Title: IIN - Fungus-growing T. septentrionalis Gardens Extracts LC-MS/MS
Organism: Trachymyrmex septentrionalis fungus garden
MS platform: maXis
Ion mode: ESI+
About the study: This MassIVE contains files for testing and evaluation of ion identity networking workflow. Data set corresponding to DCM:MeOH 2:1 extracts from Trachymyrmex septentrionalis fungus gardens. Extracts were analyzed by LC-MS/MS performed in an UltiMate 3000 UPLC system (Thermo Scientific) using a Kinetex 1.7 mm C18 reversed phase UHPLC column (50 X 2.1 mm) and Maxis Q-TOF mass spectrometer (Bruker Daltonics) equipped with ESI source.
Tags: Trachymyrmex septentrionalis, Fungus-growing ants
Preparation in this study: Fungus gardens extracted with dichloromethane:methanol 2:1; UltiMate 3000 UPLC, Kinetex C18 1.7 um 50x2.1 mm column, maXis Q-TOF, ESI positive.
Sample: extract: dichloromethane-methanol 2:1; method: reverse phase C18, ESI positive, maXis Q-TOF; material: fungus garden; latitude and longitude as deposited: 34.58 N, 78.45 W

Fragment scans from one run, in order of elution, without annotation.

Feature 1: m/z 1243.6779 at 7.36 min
151.0358 ... 2, 193.1282 ... 3, 248.1351 ... 2, 549.2603 ... 2, 550.2530 ... 2, 551.2736 ... 2, 566.2448 ... 5, 607.3734 ... 2, 609.2964 ... 2, 609.4357 ... 2, 625.2666 ... 6, 635.2505 ... 19, 636.2559 ... 8, 653.2598 ... 100, 654.2617 ... 42, 654.3687 ... 2, 655.2692 ... 13, 656.2743 ... 2, 659.2524 ... 2, 675.3705 ... 2, 965.5006 ... 2, 1241.6113 ... 6

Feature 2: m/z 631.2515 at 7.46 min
165.1259 ... 12, 171.0763 ... 13, 177.1640 ... 11, 194.0253 ... 12, 237.1637 ... 13, 239.1243 ... 17, 285.1108 ... 12, 309.1742 ... 12, 490.2548 ... 11, 511.2385 ... 13, 537.2267 ... 100, 538.2299 ... 71, 542.2036 ... 14, 555.2231 ... 28, 559.2404 ... 11, 569.2365 ... 12, 581.2053 ... 53, 582.2105 ... 22, 588.2561 ... 15, 613.2307 ... 12, 628.4905 ... 12, 631.2603 ... 61

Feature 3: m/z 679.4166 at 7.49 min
117.0719 ... 6, 144.0742 ... 6, 149.1379 ... 6, 184.0743 ... 31, 186.0703 ... 6, 195.1321 ... 6, 207.2283 ... 7, 215.1396 ... 7, 234.1593 ... 10, 251.1238 ... 6, 279.2387 ... 6, 340.1862 ... 6, 382.2823 ... 6, 496.3350 ... 6, 524.4828 ... 6, 537.4904 ... 6, 591.2536 ... 6, 591.2855 ... 9, 676.4265 ... 6, 677.3964 ... 15, 677.4731 ... 12, 679.4153 ... 100

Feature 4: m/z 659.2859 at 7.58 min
127.1077 ... 2, 135.0745 ... 2, 183.1055 ... 2, 184.0762 ... 2, 185.0784 ... 3, 203.1413 ... 2, 260.1248 ... 2, 266.0125 ... 2, 278.0190 ... 2, 322.2197 ... 2, 337.0311 ... 2, 344.2210 ... 2, 349.2035 ... 2, 391.1621 ... 3, 421.2507 ... 2, 430.3200 ... 2, 541.4479 ... 2, 573.2420 ... 3, 581.2420 ... 2, 584.2505 ... 2, 595.2909 ... 3, 659.2869 ... 100

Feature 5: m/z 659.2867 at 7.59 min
139.0755 ... 7, 150.0941 ... 7, 167.1074 ... 11, 168.0638 ... 9, 173.0302 ... 9, 188.1090 ... 7, 284.0247 ... 7, 407.2555 ... 8, 411.3013 ... 7, 425.9884 ... 7, 436.3285 ... 7, 540.2467 ... 12, 557.2452 ... 7, 573.2387 ... 9, 573.2711 ... 8, 606.2368 ... 8, 629.2545 ... 13, 632.4243 ... 8, 656.2410 ... 6, 656.4850 ... 6, 657.4751 ... 8, 659.2886 ... 100

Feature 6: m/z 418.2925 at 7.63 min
109.0648 ... 8, 116.0685 ... 5, 145.0656 ... 7, 149.1369 ... 9, 157.0996 ... 8, 163.1519 ... 5, 201.0317 ... 5, 221.1478 ... 7, 223.2047 ... 5, 259.1434 ... 5, 269.0917 ... 7, 290.2844 ... 6, 297.0467 ... 5, 304.1283 ... 7, 306.1686 ... 12, 307.1737 ... 5, 311.2221 ... 6, 369.1656 ... 4, 373.3203 ... 5, 381.3077 ... 6, 416.2637 ... 4, 418.2937 ... 100

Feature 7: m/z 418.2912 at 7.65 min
99.0445 ... 9, 133.0860 ... 7, 149.0237 ... 5, 150.0337 ... 8, 163.0699 ... 6, 187.0704 ... 12, 190.1198 ... 13, 215.1483 ... 6, 236.1460 ... 9, 270.1881 ... 7, 275.1606 ... 10, 282.1969 ... 8, 304.1526 ... 10, 307.1713 ... 9, 383.3226 ... 6, 385.2960 ... 4, 400.3338 ... 8, 403.3325 ... 7, 418.2919 ... 100

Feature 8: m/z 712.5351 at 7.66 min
119.0883 ... 7, 159.1131 ... 6, 184.0705 ... 37, 231.2081 ... 10, 243.2086 ... 31, 244.2115 ... 6, 254.2464 ... 9, 260.2354 ... 100, 261.2241 ... 6, 272.2536 ... 12, 278.2518 ... 19, 336.2862 ... 11, 350.3026 ... 6, 514.4539 ... 10, 516.4650 ... 6, 532.4632 ... 17, 537.4922 ... 13, 578.3368 ... 8, 694.5024 ... 6, 709.3693 ... 6, 709.4860 ... 34, 710.4849 ... 27

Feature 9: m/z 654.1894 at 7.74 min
109.1007 ... 4, 123.1145 ... 4, 291.2299 ... 4, 494.1526 ... 15, 495.1625 ... 4, 496.1523 ... 6, 520.1512 ... 5, 522.1378 ... 7, 539.2365 ... 20, 540.2433 ... 7, 581.2806 ... 5, 594.1658 ... 100, 594.2880 ... 6, 595.1776 ... 14, 595.2834 ... 4, 596.1689 ... 45, 597.1749 ... 10, 615.2534 ... 5, 636.2881 ... 3, 651.2720 ... 4, 651.3925 ... 5, 652.2745 ... 5

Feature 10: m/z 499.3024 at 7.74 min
119.0844 ... 4, 135.1232 ... 4, 139.0408 ... 5, 148.1162 ... 4, 163.1122 ... 8, 169.1020 ... 5, 206.1204 ... 5, 207.1389 ... 6, 241.1603 ... 5, 298.2715 ... 6, 335.2190 ... 5, 336.2169 ... 5, 346.3506 ... 6, 347.2965 ... 5, 381.3170 ... 5, 424.2398 ... 5, 469.5393 ... 6, 483.3491 ... 6, 497.3229 ... 7, 497.3625 ... 6, 497.4467 ... 5, 499.3021 ... 100

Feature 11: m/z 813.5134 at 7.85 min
105.0627 ... 6, 109.0991 ... 4, 133.0993 ... 5, 139.0817 ... 4, 139.1072 ... 4, 152.1142 ... 4, 165.0876 ... 4, 184.0728 ... 58, 189.1166 ... 4, 191.1404 ... 4, 249.1825 ... 4, 317.2994 ... 4, 339.1776 ... 4, 519.2914 ... 27, 524.3942 ... 5, 535.2855 ... 11, 536.2922 ... 8, 751.5751 ... 5, 753.4736 ... 7, 753.5546 ... 6, 754.4769 ... 7, 813.5139 ... 100

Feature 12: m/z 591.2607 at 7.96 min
101.0598 ... 2, 169.1102 ... 2, 189.0682 ... 2, 275.1458 ... 2, 281.1257 ... 2, 303.0910 ... 2, 468.8162 ... 2, 472.2162 ... 2, 474.2436 ... 2, 485.2135 ... 2, 519.2393 ... 2, 531.2462 ... 10, 532.2452 ... 5, 533.2402 ... 6, 563.2195 ... 4, 563.2761 ... 5, 563.3591 ... 2, 564.1947 ... 2, 564.2397 ... 2, 588.3836 ... 2, 589.4449 ... 2, 591.2582 ... 100

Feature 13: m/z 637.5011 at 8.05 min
135.0610 ... 1, 184.0766 ... 2, 211.0951 ... 4, 212.1045 ... 1, 271.1229 ... 1, 321.2422 ... 9, 322.2487 ... 2, 339.2473 ... 24, 340.2492 ... 5, 449.1444 ... 1, 449.2635 ... 1, 465.2402 ... 2, 519.2360 ... 1, 552.2756 ... 2, 553.2797 ... 1, 565.2408 ... 1, 579.2529 ... 2, 580.2764 ... 2, 621.2449 ... 1, 635.2850 ... 3, 635.3792 ... 1, 637.5002 ... 100

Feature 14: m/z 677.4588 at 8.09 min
192.0608 ... 8, 219.1412 ... 6, 267.1779 ... 6, 277.1354 ... 7, 354.9390 ... 6, 397.2403 ... 6, 462.3020 ... 7, 483.6709 ... 8, 503.2600 ... 7, 523.4673 ... 10, 524.4691 ... 8, 537.4936 ... 12, 539.2682 ... 7, 606.2867 ... 6, 617.4001 ... 12, 645.4293 ... 36, 646.4490 ... 12, 647.4218 ... 8, 673.4813 ... 7, 675.4014 ... 6, 675.4744 ... 11, 677.4521 ... 100

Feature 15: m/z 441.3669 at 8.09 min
107.0865 ... 11, 109.0974 ... 14, 119.0807 ... 16, 137.1274 ... 11, 139.0708 ... 11, 143.0837 ... 14, 149.0986 ... 11, 149.1298 ... 15, 161.1297 ... 22, 185.1304 ... 15, 189.1329 ... 11, 191.1405 ... 11, 191.1738 ... 10, 203.1795 ... 13, 249.1300 ... 12, 251.1373 ... 10, 285.2204 ... 10, 301.2235 ... 12, 422.3441 ... 11, 425.3804 ... 11, 439.3731 ... 10, 441.3665 ... 100

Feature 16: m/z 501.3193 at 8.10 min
99.0997 ... 3, 107.0475 ... 5, 137.1197 ... 3, 138.0064 ... 3, 145.0689 ... 3, 163.1092 ... 3, 166.0840 ... 5, 173.1415 ... 3, 191.0278 ... 3, 237.0387 ... 3, 249.9424 ... 3, 263.0822 ... 4, 270.0341 ... 3, 271.1313 ... 10, 289.2876 ... 2, 335.1790 ... 4, 368.7935 ... 3, 422.3491 ... 3, 498.4185 ... 4, 499.3386 ... 4, 499.3782 ... 3, 501.3181 ... 100

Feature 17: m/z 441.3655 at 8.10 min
95.0888 ... 17, 111.0861 ... 22, 121.0989 ... 18, 123.1177 ... 14, 128.0626 ... 23, 134.1038 ... 16, 147.1146 ... 23, 148.1236 ... 15, 149.0941 ... 17, 149.1303 ... 21, 163.1082 ... 15, 165.1405 ... 16, 175.1537 ... 25, 187.1477 ... 22, 191.1843 ... 21, 203.1819 ... 16, 205.2397 ... 14, 206.1976 ... 20, 233.2044 ... 16, 300.2869 ... 15, 301.2568 ... 17, 441.3600 ... 100

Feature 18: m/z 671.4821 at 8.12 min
95.0476 ... 7, 161.0959 ... 8, 178.0571 ... 9, 181.1567 ... 10, 184.0756 ... 22, 203.1032 ... 9, 257.1825 ... 9, 267.1116 ... 9, 284.0508 ... 9, 319.2264 ... 13, 374.1553 ... 8, 375.1239 ... 14, 377.2585 ... 11, 391.0931 ... 8, 427.3840 ... 8, 444.2297 ... 8, 522.2071 ... 7, 529.3532 ... 9, 565.3946 ... 11, 668.4948 ... 11, 669.4737 ... 22, 671.4845 ... 100

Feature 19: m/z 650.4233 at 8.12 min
99.0768 ... 16, 141.0523 ... 16, 185.0953 ... 15, 284.1445 ... 24, 291.2090 ... 23, 335.2219 ... 19, 396.2608 ... 17, 434.2859 ... 16, 478.2745 ... 15, 479.2450 ... 22, 491.2039 ... 16, 537.2530 ... 19, 549.2631 ... 17, 564.2656 ... 17, 565.2772 ... 28, 566.2957 ... 100, 590.4031 ... 53, 591.4074 ... 21, 592.4053 ... 22, 593.1869 ... 20, 647.4487 ... 35, 650.4172 ... 35

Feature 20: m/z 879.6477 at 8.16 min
107.0364 ... 6, 161.0904 ... 6, 184.0730 ... 5, 233.2227 ... 8, 250.2497 ... 6, 262.2524 ... 41, 263.2536 ... 16, 264.2530 ... 6, 272.2543 ... 6, 377.3142 ... 7, 449.3391 ... 9, 449.3695 ... 8, 451.3148 ... 100, 452.3156 ... 35, 453.3290 ... 12, 505.4781 ... 9, 516.4763 ... 26, 518.4781 ... 5, 519.5079 ... 7, 534.4828 ... 8, 536.5104 ... 7, 849.2049 ... 6

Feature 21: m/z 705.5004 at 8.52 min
101.0714 ... 16, 140.0925 ... 11, 212.1378 ... 10, 251.0456 ... 14, 299.2542 ... 10, 313.2776 ... 15, 327.0793 ... 100, 328.0809 ... 10, 341.0306 ... 11, 377.1884 ... 19, 425.2688 ... 18, 453.2130 ... 88, 454.2253 ... 28, 467.3656 ... 31, 579.3578 ... 71, 580.3677 ... 31, 581.3615 ... 20, 589.4963 ... 15, 592.5280 ... 11, 702.4943 ... 12, 703.4771 ... 19, 705.5056 ... 97

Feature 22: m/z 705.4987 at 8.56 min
149.1532 ... 9, 241.1951 ... 9, 251.0463 ... 14, 277.2206 ... 8, 280.2190 ... 8, 299.2584 ... 11, 327.0786 ... 45, 328.0798 ... 13, 329.0780 ... 13, 453.2192 ... 94, 454.2122 ... 28, 467.3608 ... 19, 468.3771 ... 11, 507.4016 ... 14, 522.5010 ... 9, 563.5009 ... 11, 570.4229 ... 9, 574.4021 ... 9, 579.3595 ... 90, 580.3654 ... 50, 703.5151 ... 34, 705.4986 ... 100

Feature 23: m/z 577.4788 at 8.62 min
139.1021 ... 2, 159.0841 ... 2, 173.0864 ... 1, 200.0747 ... 1, 223.1420 ... 2, 250.0649 ... 2, 253.1033 ... 2, 265.2573 ... 1, 269.0692 ... 2, 291.1297 ... 2, 294.1672 ... 2, 294.2780 ... 1, 295.2132 ... 1, 305.1759 ... 1, 399.3961 ... 2, 430.2597 ... 1, 434.1571 ... 1, 465.2548 ... 2, 493.4240 ... 10, 494.4245 ... 3, 574.4715 ... 1, 577.4769 ... 100

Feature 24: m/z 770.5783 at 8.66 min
105.0686 ... 8, 181.1579 ... 14, 184.0714 ... 53, 261.2194 ... 15, 273.2184 ... 13, 278.2460 ... 35, 279.2496 ... 7, 290.2478 ... 100, 291.2439 ... 32, 292.2455 ... 8, 300.2871 ... 21, 308.2582 ... 40, 309.2574 ... 9, 376.3173 ... 24, 377.3181 ... 8, 392.3521 ... 14, 554.4912 ... 7, 572.4981 ... 29, 574.5194 ... 11, 590.5130 ... 39, 591.5150 ... 17, 727.4750 ... 7

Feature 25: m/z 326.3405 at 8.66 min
102.0895 ... 7, 116.1109 ... 6, 168.1048 ... 7, 186.1863 ... 13, 208.0188 ... 5, 214.2159 ... 7, 220.8787 ... 5, 221.0650 ... 3, 227.1547 ... 6, 241.0729 ... 7, 242.2004 ... 6, 265.0381 ... 6, 285.2731 ... 6, 326.3396 ... 100

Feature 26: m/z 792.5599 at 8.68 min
155.1145 ... 2, 184.0723 ... 39, 185.0745 ... 2, 238.1716 ... 2, 270.2012 ... 2, 272.2708 ... 2, 304.1271 ... 2, 315.2306 ... 2, 326.6796 ... 2, 359.1179 ... 2, 381.3360 ... 5, 384.1834 ... 2, 443.1880 ... 2, 483.4014 ... 2, 611.4593 ... 2, 612.4973 ... 3, 621.3181 ... 2, 737.5405 ... 2, 788.5331 ... 3, 790.5246 ... 2, 790.5931 ... 3, 792.5611 ... 100

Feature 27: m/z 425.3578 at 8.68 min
96.0903 ... 16, 107.0836 ... 17, 113.1236 ... 17, 137.0748 ... 14, 147.1182 ... 27, 161.0202 ... 15, 173.0908 ... 24, 177.0880 ... 15, 178.1208 ... 19, 187.1549 ... 15, 212.1543 ... 17, 225.1430 ... 14, 225.1849 ... 14, 233.1493 ... 16, 251.2419 ... 16, 256.0857 ... 14, 275.2720 ... 15, 336.3142 ... 15, 408.3198 ... 18, 411.3663 ... 19, 423.3448 ... 15, 425.3605 ... 100

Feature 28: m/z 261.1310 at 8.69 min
117.0688 ... 13, 122.0601 ... 9, 150.0555 ... 15, 166.0425 ... 8, 171.8571 ... 12, 182.0796 ... 37, 183.0855 ... 18, 184.0973 ... 5, 188.0860 ... 11, 201.1082 ... 5, 202.1317 ... 10, 211.0801 ... 10, 261.1295 ... 100

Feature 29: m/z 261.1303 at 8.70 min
122.0537 ... 9, 130.9686 ... 13, 156.0769 ... 15, 175.0711 ... 13, 177.0859 ... 19, 182.0847 ... 17, 183.0724 ... 10, 183.0923 ... 6, 209.8773 ... 9, 210.0710 ... 22, 229.0684 ... 5, 234.0880 ... 11, 261.1319 ... 100

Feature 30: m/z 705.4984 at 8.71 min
109.1037 ... 9, 155.0112 ... 7, 223.0672 ... 6, 225.0418 ... 10, 251.0404 ... 8, 313.2675 ... 7, 327.0781 ... 55, 328.0803 ... 13, 357.0633 ... 9, 365.1923 ... 6, 395.1169 ... 9, 427.0946 ... 8, 453.2140 ... 65, 454.2194 ... 8, 467.3742 ... 7, 579.3549 ... 100, 580.3586 ... 40, 589.4900 ... 8, 688.4873 ... 6, 702.4507 ... 9, 703.4856 ... 7, 705.4985 ... 68

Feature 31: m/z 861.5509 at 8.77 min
149.0605 ... 6, 163.1131 ... 13, 267.1256 ... 9, 415.1749 ... 100, 416.1808 ... 29, 417.1818 ... 6, 471.2394 ... 72, 472.2420 ... 23, 473.2428 ... 5, 527.2993 ... 71, 528.3028 ... 20, 563.2253 ... 18, 581.2339 ... 11, 582.2365 ... 6, 583.3563 ... 10, 619.2908 ... 14, 637.3089 ... 5, 675.3472 ... 9, 676.3610 ... 5, 731.4132 ... 11, 732.4203 ... 7, 861.5464 ... 10

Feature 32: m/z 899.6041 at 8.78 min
102.0461 ... 3, 125.0696 ... 4, 150.1317 ... 4, 155.1094 ... 3, 175.1173 ... 3, 179.1141 ... 4, 219.1732 ... 100, 220.1793 ... 13, 249.1759 ... 4, 371.1564 ... 3, 381.3563 ... 3, 457.4868 ... 4, 517.3398 ... 3, 563.3469 ... 5, 578.2606 ... 4, 595.2268 ... 3, 681.4466 ... 5, 683.4510 ... 3, 861.6734 ... 3, 876.2283 ... 3, 897.5287 ... 8, 899.5980 ... 56

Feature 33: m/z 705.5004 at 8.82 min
123.1199 ... 11, 157.1053 ... 12, 159.1172 ... 10, 189.1539 ... 11, 198.1334 ... 11, 200.1181 ... 10, 200.1693 ... 11, 206.1257 ... 11, 299.2610 ... 13, 313.1456 ... 11, 327.0807 ... 28, 328.0828 ... 20, 363.2318 ... 11, 453.1775 ... 15, 453.2202 ... 65, 454.2274 ... 18, 521.2135 ... 12, 579.3601 ... 100, 580.3635 ... 37, 581.3628 ... 20, 589.4874 ... 11, 705.5000 ... 99

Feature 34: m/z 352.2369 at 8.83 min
121.0608 ... 6, 121.1074 ... 6, 133.0601 ... 8, 176.1034 ... 4, 183.0627 ... 4, 186.0529 ... 7, 210.0892 ... 4, 212.0836 ... 20, 213.0739 ... 6, 231.1754 ... 5, 233.1252 ... 4, 252.1090 ... 5, 253.1684 ... 2, 267.1174 ... 3, 270.0786 ... 3, 282.1581 ... 72, 282.2052 ... 5, 283.1652 ... 16, 295.0881 ... 4, 304.3103 ... 5, 322.1899 ... 4, 352.2377 ... 100

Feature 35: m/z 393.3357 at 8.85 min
95.0432 ... 6, 107.0848 ... 8, 109.0281 ... 48, 114.0926 ... 6, 123.0425 ... 11, 123.1248 ... 6, 127.0374 ... 100, 128.0324 ... 6, 141.0530 ... 16, 150.0244 ... 9, 159.1147 ... 19, 165.0907 ... 16, 183.0965 ... 12, 197.1151 ... 13, 199.1475 ... 7, 207.1365 ... 10, 211.1314 ... 18, 225.1432 ... 8, 239.1595 ... 8, 240.1734 ... 9, 253.1729 ... 7, 391.2903 ... 7

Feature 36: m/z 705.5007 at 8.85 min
129.0609 ... 10, 169.0535 ... 13, 171.1086 ... 10, 175.0158 ... 10, 178.0840 ... 12, 191.1056 ... 11, 259.2072 ... 10, 290.1289 ... 11, 327.0752 ... 100, 328.0791 ... 15, 443.3289 ... 10, 453.2194 ... 91, 454.2207 ... 37, 533.2238 ... 10, 534.3461 ... 21, 565.3378 ... 10, 579.3595 ... 98, 580.3676 ... 56, 646.4611 ... 28, 647.4674 ... 15, 703.4709 ... 16, 705.5011 ... 81

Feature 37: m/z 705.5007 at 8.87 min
150.0905 ... 8, 163.1465 ... 13, 169.0956 ... 9, 247.1064 ... 9, 251.0435 ... 13, 267.1935 ... 9, 311.0943 ... 8, 327.0800 ... 44, 328.1261 ... 9, 336.0948 ... 8, 342.1950 ... 7, 417.1964 ... 9, 453.2156 ... 84, 454.2206 ... 18, 486.3941 ... 8, 523.4622 ... 8, 579.3582 ... 100, 580.3560 ... 41, 581.3541 ... 15, 668.5300 ... 10, 703.5120 ... 15, 705.4998 ... 84

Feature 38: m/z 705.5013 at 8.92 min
105.0690 ... 12, 179.0488 ... 12, 195.1390 ... 11, 217.1337 ... 14, 251.0464 ... 11, 251.1592 ... 12, 317.1404 ... 12, 318.1666 ... 12, 327.0807 ... 59, 328.0814 ... 19, 336.1317 ... 10, 343.1113 ... 11, 345.1883 ... 11, 367.0847 ... 14, 388.1758 ... 12, 397.0924 ... 11, 453.2191 ... 69, 454.2261 ... 31, 579.3655 ... 82, 580.3707 ... 53, 703.5099 ... 12, 705.4981 ... 100

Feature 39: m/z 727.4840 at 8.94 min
95.0881 ... 11, 147.0715 ... 11, 149.1387 ... 10, 169.0849 ... 10, 182.0832 ... 11, 194.9997 ... 15, 213.0598 ... 11, 217.1089 ... 11, 251.0880 ... 12, 285.1259 ... 12, 287.1990 ... 10, 309.1317 ... 14, 367.1846 ... 10, 399.2216 ... 11, 524.3550 ... 10, 543.2167 ... 11, 551.4967 ... 17, 562.5573 ... 14, 607.2437 ... 10, 724.8312 ... 14, 725.4734 ... 11, 727.4841 ... 100

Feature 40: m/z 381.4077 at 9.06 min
102.1012 ... 8, 151.1383 ... 5, 183.1158 ... 6, 199.9303 ... 5, 199.9556 ... 5, 233.1560 ... 9, 261.2511 ... 4, 280.3010 ... 3, 285.2900 ... 4, 298.3065 ... 100, 298.3408 ... 6, 299.3181 ... 35, 299.3611 ... 3, 301.8579 ... 2, 318.3123 ... 6, 340.3617 ... 7

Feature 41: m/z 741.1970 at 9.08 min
147.0460 ... 19, 147.0689 ... 52, 149.0430 ... 30, 167.0542 ... 47, 194.9990 ... 22, 207.0330 ... 33, 221.0826 ... 22, 225.0457 ... 38, 262.2503 ... 28, 267.9978 ... 19, 281.0519 ... 100, 282.0562 ... 26, 299.0586 ... 92, 300.0676 ... 34, 326.9675 ... 24, 341.0189 ... 63, 342.0162 ... 33, 359.0258 ... 62, 360.0270 ... 25, 415.0296 ... 19, 416.0397 ... 20, 429.0935 ... 18

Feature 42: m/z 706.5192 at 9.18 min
151.1503 ... 17, 197.0169 ... 18, 201.1556 ... 19, 217.1209 ... 19, 253.1237 ... 19, 262.1419 ... 23, 306.1379 ... 25, 327.0794 ... 23, 409.3163 ... 17, 436.2603 ... 18, 453.2229 ... 84, 482.2697 ... 64, 483.2917 ... 20, 532.3686 ... 17, 579.3582 ... 87, 580.3631 ... 26, 582.9482 ... 18, 594.4011 ... 41, 595.3998 ... 23, 596.4116 ... 16, 703.5070 ... 25, 706.5178 ... 100

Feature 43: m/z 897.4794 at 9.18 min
108.0526 ... 13, 149.0424 ... 11, 163.1124 ... 22, 164.1122 ... 17, 205.1236 ... 20, 267.1175 ... 15, 311.1650 ... 11, 415.1730 ... 32, 416.1705 ... 11, 429.3696 ... 20, 471.2545 ... 16, 563.2241 ... 100, 564.2363 ... 52, 565.2200 ... 24, 565.2665 ... 12, 619.2877 ... 84, 620.2902 ... 17, 675.3619 ... 49, 676.3502 ... 20, 707.5342 ... 11, 731.4552 ... 11, 814.5478 ... 11

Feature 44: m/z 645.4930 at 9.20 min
177.0881 ... 100, 178.0930 ... 12, 190.1215 ... 5, 193.1166 ... 34, 235.0947 ... 4, 253.1010 ... 7, 265.1797 ... 8, 266.0949 ... 5, 266.1839 ... 6, 286.1458 ... 5, 309.2014 ... 32, 310.2082 ... 15, 313.2735 ... 4, 337.2347 ... 24, 338.2406 ... 8, 388.2662 ... 5, 411.3632 ... 6, 426.3203 ... 5, 469.3514 ... 14, 470.3442 ... 7, 559.3956 ... 5, 643.4637 ... 8

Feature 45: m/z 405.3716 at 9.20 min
95.0878 ... 34, 137.0561 ... 38, 139.0752 ... 35, 140.0779 ... 35, 153.0681 ... 33, 157.0149 ... 55, 157.0938 ... 31, 163.1455 ... 43, 167.1048 ... 100, 177.1532 ... 32, 181.1153 ... 91, 182.1222 ... 38, 191.1816 ... 37, 195.1373 ... 90, 209.1572 ... 72, 213.1198 ... 38, 223.1645 ... 47, 248.1496 ... 41, 265.2065 ... 90, 277.1812 ... 33, 279.2283 ... 42, 388.2078 ... 37

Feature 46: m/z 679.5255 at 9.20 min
107.0821 ... 13, 149.1049 ... 11, 233.1254 ... 13, 279.1364 ... 29, 335.1954 ... 49, 335.2755 ... 12, 336.1985 ... 32, 353.2124 ... 15, 372.2177 ... 16, 391.2556 ... 100, 392.2639 ... 25, 409.2687 ... 15, 423.2688 ... 13, 437.3284 ... 12, 463.3160 ... 14, 465.2738 ... 13, 465.3364 ... 77, 466.3311 ... 41, 484.3502 ... 21, 595.4712 ... 50, 596.4604 ... 12, 677.4771 ... 14

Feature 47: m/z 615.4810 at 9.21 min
151.0716 ... 16, 169.0481 ... 8, 169.0856 ... 5, 177.0883 ... 100, 178.0883 ... 12, 179.0667 ... 3, 179.1104 ... 3, 193.1197 ... 49, 194.1217 ... 3, 195.0620 ... 13, 195.1068 ... 3, 197.0818 ... 11, 207.1300 ... 4, 221.0314 ... 4, 223.0591 ... 6, 241.0726 ... 11, 249.1439 ... 4, 309.1998 ... 25, 337.2370 ... 19, 353.2647 ... 3, 469.3484 ... 20, 470.3531 ... 3

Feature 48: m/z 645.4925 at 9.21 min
129.0895 ... 8, 149.1313 ... 8, 177.0848 ... 100, 191.1109 ... 9, 193.1200 ... 52, 199.1069 ... 7, 217.0990 ... 7, 251.1699 ... 11, 265.1793 ... 9, 286.1418 ... 14, 309.2017 ... 18, 313.2734 ... 7, 378.2216 ... 12, 378.3218 ... 12, 397.2856 ... 11, 412.3585 ... 10, 477.3610 ... 8, 479.4495 ... 12, 519.3582 ... 14, 519.3992 ... 7, 642.5486 ... 9, 642.6307 ... 7

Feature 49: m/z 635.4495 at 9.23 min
136.0873 ... 7, 155.0720 ... 7, 163.1139 ... 6, 215.1095 ... 6, 245.1627 ... 7, 255.1659 ... 7, 261.2108 ... 7, 335.1644 ... 7, 381.2346 ... 7, 409.1921 ... 7, 468.3791 ... 8, 521.2962 ... 17, 522.3243 ... 14, 523.3301 ... 44, 524.3203 ... 12, 557.2562 ... 6, 561.4355 ... 8, 579.3211 ... 7, 632.4843 ... 15, 633.4327 ... 52, 633.4919 ... 11, 635.4530 ... 100

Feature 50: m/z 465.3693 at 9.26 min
105.0671 ... 7, 107.0725 ... 9, 131.0720 ... 10, 137.0607 ... 8, 152.1479 ... 7, 153.0359 ... 7, 165.0644 ... 11, 167.0770 ... 13, 187.1480 ... 10, 195.2033 ... 7, 205.1223 ... 6, 225.0416 ... 7, 239.1102 ... 8, 249.1852 ... 6, 299.0909 ... 6, 375.3191 ... 7, 377.3515 ... 8, 432.3451 ... 8, 433.3849 ... 8, 462.3875 ... 5, 463.2973 ... 7, 465.3698 ... 100

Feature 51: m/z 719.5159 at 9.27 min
145.0878 ... 12, 161.0950 ... 10, 165.0871 ... 14, 193.1278 ... 14, 195.0020 ... 15, 199.1488 ... 10, 241.1935 ... 16, 261.2211 ... 10, 327.0759 ... 13, 328.0760 ... 14, 411.3542 ... 11, 453.2135 ... 30, 454.2244 ... 32, 467.2209 ... 15, 468.2345 ... 10, 519.3942 ... 11, 579.3616 ... 34, 593.3639 ... 100, 594.3704 ... 24, 607.3862 ... 12, 717.5052 ... 23, 719.5141 ... 68

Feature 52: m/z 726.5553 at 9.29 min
159.1241 ... 18, 206.1901 ... 33, 210.0735 ... 18, 211.0542 ... 24, 228.0890 ... 100, 246.0999 ... 18, 292.1256 ... 17, 301.2605 ... 26, 330.2335 ... 17, 340.2086 ... 36, 341.2081 ... 22, 358.2266 ... 23, 452.3315 ... 28, 470.3417 ... 30, 471.3466 ... 24, 472.3107 ... 26, 488.4509 ... 16, 513.3417 ... 20, 554.4011 ... 37, 587.5112 ... 17, 666.5311 ... 61, 667.5322 ... 19

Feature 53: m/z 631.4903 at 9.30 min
111.1131 ... 5, 126.0659 ... 7, 132.0683 ... 6, 137.0575 ... 5, 151.0780 ... 6, 172.0931 ... 5, 211.0948 ... 6, 223.1264 ... 6, 265.1868 ... 9, 277.2216 ... 5, 283.1694 ... 5, 283.2027 ... 6, 287.0092 ... 5, 305.2477 ... 5, 311.1804 ... 6, 319.2226 ... 6, 351.1831 ... 8, 351.2659 ... 9, 352.2365 ... 5, 411.3627 ... 5, 629.4975 ... 7, 631.4898 ... 100

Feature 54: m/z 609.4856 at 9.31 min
111.0422 ... 9, 117.0778 ... 7, 125.0927 ... 9, 151.0325 ... 6, 165.0671 ... 9, 195.1139 ... 7, 213.1639 ... 6, 227.1385 ... 8, 241.1451 ... 9, 279.2275 ... 8, 309.1854 ... 9, 311.0908 ... 7, 322.3255 ... 7, 329.2263 ... 7, 339.2579 ... 9, 388.2997 ... 8, 390.3296 ... 7, 419.4205 ... 6, 591.4440 ... 7, 607.2944 ... 8, 607.4869 ... 22, 609.4879 ... 100

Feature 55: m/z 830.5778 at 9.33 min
118.0892 ... 4, 125.0875 ... 6, 161.0566 ... 6, 208.1398 ... 4, 260.1654 ... 6, 262.9888 ... 4, 288.1594 ... 5, 297.2218 ... 4, 334.1618 ... 5, 335.1673 ... 5, 336.1231 ... 4, 529.1022 ... 4, 598.5811 ... 4, 649.5724 ... 5, 650.5663 ... 4, 668.5842 ... 6, 705.5172 ... 5, 769.5249 ... 5, 770.5628 ... 11, 771.5701 ... 8, 828.5567 ... 15, 830.5778 ... 100

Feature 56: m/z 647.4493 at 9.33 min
109.1000 ... 17, 149.0566 ... 21, 152.0847 ... 17, 165.0509 ... 37, 175.0350 ... 19, 190.1200 ... 16, 199.1501 ... 16, 207.0227 ... 16, 226.2540 ... 15, 229.0697 ... 51, 235.0874 ... 20, 294.1344 ... 26, 304.1556 ... 25, 339.2375 ... 20, 437.3315 ... 16, 474.2923 ... 15, 519.3494 ... 16, 521.2214 ... 15, 535.3196 ... 27, 644.5146 ... 29, 645.4962 ... 20, 647.4515 ... 100

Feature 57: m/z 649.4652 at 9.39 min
121.0628 ... 8, 149.1319 ... 8, 167.0683 ... 8, 188.1483 ... 7, 205.1204 ... 8, 213.0756 ... 23, 248.1247 ... 16, 251.1312 ... 9, 286.1430 ... 8, 294.1366 ... 23, 295.1378 ... 18, 304.1975 ... 8, 477.3160 ... 17, 479.3471 ... 7, 535.3176 ... 13, 537.3340 ... 37, 538.3431 ... 11, 589.3967 ... 7, 589.4432 ... 27, 590.4373 ... 10, 647.4406 ... 48, 649.4611 ... 100

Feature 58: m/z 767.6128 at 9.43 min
95.0926 ... 10, 140.1025 ... 9, 213.1289 ... 10, 217.1590 ... 11, 234.1962 ... 9, 244.1369 ... 12, 262.1252 ... 12, 288.1279 ... 9, 290.1378 ... 25, 299.2060 ... 10, 306.1299 ... 10, 308.1465 ... 100, 309.1469 ... 11, 314.2377 ... 10, 321.1030 ... 19, 326.1562 ... 15, 453.2197 ... 16, 579.3615 ... 14, 706.5142 ... 12, 719.5178 ... 17, 720.5319 ... 10, 727.4373 ... 9

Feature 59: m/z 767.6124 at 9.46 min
139.1446 ... 11, 145.1034 ... 12, 172.0550 ... 9, 174.1393 ... 9, 246.1342 ... 12, 251.0870 ... 11, 262.1526 ... 13, 267.2019 ... 12, 269.1471 ... 13, 272.0548 ... 13, 272.2048 ... 10, 274.1423 ... 11, 290.1413 ... 15, 308.1487 ... 100, 310.1194 ... 16, 323.1074 ... 9, 579.3850 ... 10, 593.3815 ... 12, 705.5027 ... 17, 719.5234 ... 18, 765.5790 ... 10, 767.6117 ... 12

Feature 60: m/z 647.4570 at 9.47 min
189.0832 ... 26, 211.0687 ... 43, 211.1283 ... 28, 225.1048 ... 45, 225.1464 ... 38, 231.0679 ... 27, 236.0905 ... 28, 313.1979 ... 25, 334.0848 ... 37, 423.1911 ... 25, 432.3062 ... 26, 475.2971 ... 73, 476.3123 ... 31, 490.1844 ... 36, 497.3811 ... 24, 508.4550 ... 25, 519.3619 ... 60, 535.3216 ... 100, 585.1576 ... 25, 587.4308 ... 99, 599.4057 ... 30, 645.4772 ... 43

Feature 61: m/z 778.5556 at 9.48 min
149.0797 ... 9, 157.0484 ... 9, 184.0721 ... 20, 193.1960 ... 9, 290.1383 ... 10, 297.1424 ... 11, 309.1427 ... 15, 327.0718 ... 19, 355.0690 ... 9, 367.3005 ... 9, 391.2519 ... 9, 453.2216 ... 17, 454.2257 ... 16, 579.3690 ... 17, 580.3701 ... 19, 593.3802 ... 34, 594.3881 ... 23, 719.5099 ... 100, 720.5249 ... 38, 721.5206 ... 11, 741.5091 ... 9, 776.5109 ... 15

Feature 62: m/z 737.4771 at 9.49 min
193.1158 ... 3, 217.1243 ... 3, 218.1587 ... 3, 220.2047 ... 6, 237.0834 ... 3, 244.1229 ... 4, 262.1432 ... 5, 269.0188 ... 3, 280.1582 ... 4, 308.1485 ... 11, 315.2023 ... 3, 319.1748 ... 3, 394.2912 ... 2, 551.4978 ... 4, 575.4343 ... 6, 596.8546 ... 3, 719.5237 ... 4, 720.5173 ... 3, 735.4491 ... 5, 735.4893 ... 4, 735.5731 ... 4, 737.4778 ... 100

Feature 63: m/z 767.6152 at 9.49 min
108.0507 ... 12, 177.1104 ... 10, 219.1004 ... 9, 220.2100 ... 9, 262.1350 ... 10, 262.2702 ... 16, 277.0954 ... 12, 290.1421 ... 18, 291.1983 ... 10, 308.1504 ... 100, 327.2794 ... 11, 453.2250 ... 18, 454.2358 ... 12, 579.3560 ... 18, 593.3948 ... 11, 705.4899 ... 13, 707.4702 ... 15, 719.4922 ... 12, 719.5280 ... 14, 720.5427 ... 10, 764.5410 ... 10, 767.6054 ... 10
